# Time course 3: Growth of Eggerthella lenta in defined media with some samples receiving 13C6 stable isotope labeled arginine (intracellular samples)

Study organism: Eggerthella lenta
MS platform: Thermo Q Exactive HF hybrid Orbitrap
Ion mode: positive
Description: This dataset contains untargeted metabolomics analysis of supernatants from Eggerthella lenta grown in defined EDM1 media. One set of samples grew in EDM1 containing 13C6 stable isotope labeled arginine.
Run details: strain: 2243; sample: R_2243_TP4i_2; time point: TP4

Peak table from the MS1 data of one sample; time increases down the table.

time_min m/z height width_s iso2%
10.61 214.1158 1.7e5 18 -
10.61 119.0857 7.8e4 13 -
10.61 204.9186 5.4e4 38 -
10.61 106.0498 4.5e4 9 -
10.62 114.0915 4.1e5 59 -
10.62 214.1446 2.9e5 13 -
10.62 88.0758 2.2e5 8 -
10.62 197.1682 7.3e4 5 -
10.63 214.0354 2.6e5 5 -
10.63 61.0399 2.0e5 3 -
10.63 114.0664 1.3e5 7 -
10.63 198.1959 6.4e4 7 -
10.64 60.0447 4.7e5 10 -
10.64 198.1770 2.6e5 16 -
10.64 78.0422 6.8e4 6 -
10.64 170.1175 4.0e4 19 -
10.65 70.0653 2.5e5 10 -
10.65 86.0602 2.5e5 9 -
10.65 214.2041 6.8e4 46 -
10.65 159.0267 5.7e4 12 -
10.65 116.1071 4.4e4 13 -
10.65 196.1217 4.3e4 5 -
10.66 214.0330 3.6e5 16 -
10.67 61.0399 2.2e5 3 -
10.67 214.0536 7.8e4 6 -
10.68 228.2319 4.1e4 39 -
10.69 90.0551 5.2e5 4 -
10.69 88.0758 2.2e5 5 -
10.69 213.2073 9.4e4 6 -
10.69 214.9777 9.0e4 6 -
10.69 77.0374 7.5e4 5 -
10.69 271.9172 7.2e4 29 -
10.69 214.3114 4.2e4 7 -
10.71 214.1123 2.8e5 18 -
10.72 119.0694 1.7e5 3 -
10.74 214.1497 3.2e5 11 -
10.75 196.1796 2.0e5 15 -
10.77 86.0602 2.9e5 3 -
10.77 84.0445 8.2e4 9 -
10.78 61.0399 2.4e5 7 -
10.78 150.0585 2.0e5 89 -
10.78 158.0228 1.4e5 3 -
10.78 197.1683 1.0e5 10 -
10.79 90.0551 5.5e5 6 -
10.79 74.0602 2.5e5 11 -
10.79 70.0653 2.3e5 11 -
10.79 216.0811 1.4e5 3 -
10.79 214.0466 6.6e4 12 -
10.79 72.9373 5.4e4 4 -
10.79 220.1704 4.3e4 7 -
10.79 73.0890 4.1e4 4 -
10.79 298.8782 4.0e4 36 -
10.81 214.1458 3.9e5 26 -
10.81 198.1770 2.4e5 8 -
10.81 138.0917 1.1e5 67 -
10.81 214.0515 1.0e5 9 -
10.81 214.0570 9.9e4 5 -
10.81 214.1260 8.8e4 18 -
10.81 158.0348 6.2e4 49 -
10.82 119.0857 7.1e4 5 -
10.82 118.0884 3.9e4 5 -
10.84 60.0447 4.8e5 13 -
10.84 88.0758 2.6e5 26 -
10.84 195.1239 4.0e4 9 -
10.85 90.0551 5.3e5 4 -
10.85 61.0399 2.2e5 5 -
10.85 214.0586 8.4e4 6 -
10.85 214.2114 6.2e4 22 -
10.86 95.0493 6.0e5 28 -
10.86 86.0602 3.0e5 8 -
10.87 97.9689 3.3e5 61 -
10.87 214.9720 1.8e5 11 -
10.87 213.2131 1.8e5 13 -
10.87 159.0267 4.9e4 9 -
10.87 88.0217 4.0e4 74 -
10.88 214.1522 1.6e5 5 -
10.88 78.0422 5.9e4 5 -
10.88 213.9745 5.7e4 37 -
10.89 103.9557 1.2e5 11 -
10.89 214.0399 6.6e4 6 -
10.89 209.0924 6.4e4 79 -
10.89 214.0234 6.4e4 7 -
10.89 213.9714 4.4e4 12 -
10.89 230.8903 4.1e4 28 -
10.90 90.0551 6.5e5 10 -
10.90 70.0653 2.6e5 18 -
10.90 214.1412 7.9e4 9 -
10.90 119.0856 6.7e4 8 -
10.91 132.1045 6.0e4 24 -
10.91 159.0266 4.4e4 4 -
10.92 214.1159 1.4e5 8 -
10.94 214.0311 3.7e5 18 -
10.94 158.0369 5.5e4 9 -
10.95 214.1192 1.3e5 18 -
10.95 215.1051 1.2e5 13 -
10.96 60.0446 4.8e5 3 -
10.96 86.0602 3.1e5 6 -
10.96 198.1815 2.0e5 6 -
10.96 214.0638 1.7e5 9 -
10.96 216.0810 1.5e5 8 -
